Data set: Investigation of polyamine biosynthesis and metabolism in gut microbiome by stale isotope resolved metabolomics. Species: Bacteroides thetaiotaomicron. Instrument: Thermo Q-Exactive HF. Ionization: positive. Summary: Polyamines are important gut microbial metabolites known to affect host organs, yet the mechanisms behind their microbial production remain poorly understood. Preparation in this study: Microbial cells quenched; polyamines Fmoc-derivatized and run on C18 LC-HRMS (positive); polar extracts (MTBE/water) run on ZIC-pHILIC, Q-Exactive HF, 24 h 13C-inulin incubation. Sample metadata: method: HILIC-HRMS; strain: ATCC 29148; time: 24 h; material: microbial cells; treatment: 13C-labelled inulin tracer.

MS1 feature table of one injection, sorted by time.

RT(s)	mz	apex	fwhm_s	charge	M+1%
114	271.226	3.9e5	12	1	24
114	299.258	3.6e5	15	-	-
114	445.746	2.8e5	14	-	-
115	130.159	2.7e6	26	-	-
115	149.023	1.3e6	17	-	-
115	315.204	1.1e6	17	2	34
115	416.228	4.5e5	12	-	-
115	205.086	3.8e5	16	-	-
115	403.232	3.3e5	84	-	-
115	316.284	3.2e5	12	-	-
115	472.290	3.0e5	18	-	-
115	429.172	2.9e5	12	-	-
115	293.190	9.3e5	16	-	-
115	559.331	4.3e5	10	-	-
115	358.367	3.3e5	15	1	30
115	399.310	3.3e5	23	-	-
116	278.185	6.5e5	15	2	37
116	599.390	6.2e5	21	-	-
116	474.268	4.8e5	16	-	-
116	448.765	2.7e5	10	-	-
117	194.084	5.5e5	74	1	21
117	429.307	4.6e5	9	1	23
117	389.111	4.3e5	21	-	-
117	461.257	4.2e5	20	-	-
117	265.697	3.4e5	10	-	-
117	257.519	2.3e5	18	-	-
118	272.222	3.8e5	9	-	-
118	558.328	1.1e6	11	-	-
118	550.792	1.0e6	12	-	-
118	445.244	4.9e5	14	-	-
118	330.336	4.2e5	12	1	28
118	394.289	3.7e5	14	-	-
119	563.322	1.4e6	10	2	43
119	344.254	5.1e5	9	-	-
120	764.396	2.4e5	10	-	-
120	460.253	1.6e6	15	-	-
120	287.196	3.3e5	8	-	-
120	445.302	2.5e5	10	-	-
120	404.219	2.3e5	12	-	-
121	228.196	2.0e6	10	1	12
121	441.307	3.2e5	9	-	-
121	401.275	2.9e5	6	-	-
121	674.384	2.8e5	6	1	35
121	336.165	2.6e5	9	-	-
122	562.820	2.0e6	10	-	-
122	376.223	1.9e6	7	1	21
122	393.285	1.7e6	15	-	-
122	308.134	1.5e6	8	1	15
122	427.291	8.9e5	9	1	27
122	265.196	8.6e5	14	-	-
122	289.248	6.9e5	4	-	-
122	330.238	6.4e5	6	-	-
122	663.349	5.7e5	9	1	38
122	223.063	5.6e5	10	-	-
122	551.293	5.5e5	12	2	38
122	588.350	4.8e5	6	1	24
122	358.258	3.6e5	13	-	-
122	159.065	3.1e5	8	-	-
122	421.317	2.7e5	17	-	-
122	338.144	2.3e5	7	-	-
122	226.180	2.2e6	6	1	17
122	652.402	2.0e6	6	1	38
122	360.238	1.8e6	9	1	20
122	346.222	1.7e6	7	-	-
122	540.308	1.6e6	5	2	59
122	439.291	1.0e6	6	1	28
122	491.286	7.8e5	6	1	25
122	574.286	6.1e5	6	1	31
122	294.679	4.5e5	8	2	35
122	273.181	4.3e5	6	-	-
122	627.349	4.0e5	6	1	38
122	602.263	3.9e5	7	1	42
122	154.086	3.9e5	10	-	-
122	310.149	3.7e5	4	-	-
122	473.277	3.7e5	6	-	-
122	241.154	3.7e5	9	-	-
122	513.286	3.0e5	3	-	-
122	279.668	2.4e5	7	-	-
122	515.318	2.3e5	4	-	-
122	303.191	2.2e5	3	-	-
122	223.096	2.2e5	9	-	-
123	463.254	1.2e6	5	1	25
123	342.238	1.2e6	6	1	18
123	279.170	1.1e6	5	1	14
123	419.726	6.4e5	3	2	47
123	520.332	3.5e5	7	-	-
123	444.281	3.5e5	6	-	-
123	619.290	2.9e5	6	1	37
123	390.247	2.5e5	6	-	-
123	399.260	4.1e5	9	-	-
123	288.678	2.5e5	3	-	-
124	477.270	1.1e6	9	1	31
124	530.297	9.6e5	11	-	-
124	485.358	6.8e5	17	1	30
124	476.306	5.2e5	9	-	-
124	706.322	2.2e5	13	-	-
125	553.334	7.3e5	9	1	29
125	576.350	5.7e5	8	1	38
125	758.408	2.3e5	3	-	-
125	432.279	6.4e5	8	1	23
126	388.254	9.0e5	8	-	-
126	383.203	7.5e5	7	-	-
126	635.339	5.7e5	10	1	41
126	488.234	5.6e5	9	-	-
126	326.207	4.0e5	9	-	-
126	455.226	3.6e5	9	-	-
126	362.192	3.4e5	9	-	-
126	539.318	9.5e5	9	1	19
126	369.188	4.9e5	9	-	-
126	582.286	4.0e5	10	-	-
126	571.252	3.6e5	7	-	-
126	496.276	3.5e5	10	-	-
126	265.154	3.3e5	10	-	-
126	531.300	3.2e5	11	-	-
126	397.220	2.9e5	7	-	-
126	587.287	2.3e5	10	-	-
127	384.187	4.0e5	10	-	-
127	570.289	3.5e5	9	-	-
127	568.272	2.7e5	9	-	-
127	327.166	2.4e5	11	-	-
127	474.255	2.4e5	8	-	-
127	392.182	2.4e5	7	-	-
128	158.081	4.5e5	65	-	-
128	256.175	2.8e5	8	-	-
128	312.191	2.4e5	9	-	-
128	217.154	2.8e6	9	1	12
128	294.154	2.8e6	10	1	10
128	269.160	2.7e6	8	1	12
128	227.102	2.7e6	11	1	10
128	272.160	2.6e6	9	1	12
128	343.197	2.3e6	9	1	20
128	366.213	2.3e6	8	1	20
128	304.150	2.2e6	9	1	13
128	344.181	1.9e6	9	1	14
128	316.187	1.8e6	8	1	10
128	385.244	1.8e6	9	1	17
128	205.118	1.8e6	11	1	10
128	288.191	1.7e6	8	1	12
128	301.150	1.7e6	10	-	-
128	318.165	1.7e6	10	1	15
128	255.145	1.5e6	10	-	-
128	329.181	1.5e6	9	1	15
128	232.129	1.5e6	10	-	-
128	345.213	1.4e6	9	-	-
128	330.165	1.3e6	9	-	-
128	223.107	1.3e6	9	-	-
128	290.171	1.2e6	9	-	-
128	302.196	1.2e6	8	-	-
128	472.240	1.2e6	9	1	29
128	348.176	1.1e6	9	-	-
128	279.134	1.1e6	13	-	-
128	360.194	1.1e6	10	-	-
128	247.111	1.1e6	9	-	-
128	475.222	1.1e6	9	-	-
128	328.223	1.1e6	10	1	21
128	485.235	1.0e6	9	-	-
128	455.211	1.0e6	9	-	-
128	326.182	1.0e6	9	-	-
128	302.171	1.0e6	10	-	-
128	190.107	1.0e6	12	-	-
128	204.123	9.3e5	9	-	-
128	344.227	9.2e5	7	-	-
128	237.123	8.8e5	7	-	-
128	300.155	8.6e5	9	-	-
128	359.192	8.4e5	9	-	-
128	245.149	8.2e5	7	-	-
128	274.139	8.1e5	12	-	-
128	359.228	8.1e5	9	-	-
128	261.090	7.9e5	9	-	-
128	364.186	7.8e5	9	-	-
128	284.135	7.8e5	11	-	-
128	304.186	7.8e5	5	-	-
128	304.132	7.7e5	9	-	-
128	274.176	7.2e5	9	-	-
128	429.234	7.2e5	9	-	-
128	351.175	7.1e5	8	-	-
128	373.171	7.0e5	10	-	-
128	471.256	6.9e5	9	-	-
128	340.197	6.8e5	8	-	-
128	346.197	6.7e5	9	-	-
128	238.107	6.7e5	9	-	-
128	360.212	6.6e5	8	-	-
128	253.118	6.4e5	11	-	-
128	365.191	6.1e5	9	-	-
128	361.207	6.1e5	9	-	-
128	302.207	6.0e5	10	-	-
128	320.181	6.0e5	8	-	-
128	373.208	6.0e5	9	-	-
128	397.207	6.0e5	9	-	-
128	295.129	5.9e5	11	-	-
128	491.250	5.9e5	9	-	-
128	400.218	5.8e5	9	-	-
128	270.144	5.6e5	9	-	-
128	387.223	5.6e5	10	-	-
128	316.150	5.5e5	9	-	-
128	281.161	5.4e5	8	-	-
128	554.294	5.3e5	9	-	-
128	314.171	5.3e5	8	-	-
128	221.095	5.3e5	9	-	-
128	403.218	5.2e5	8	-	-
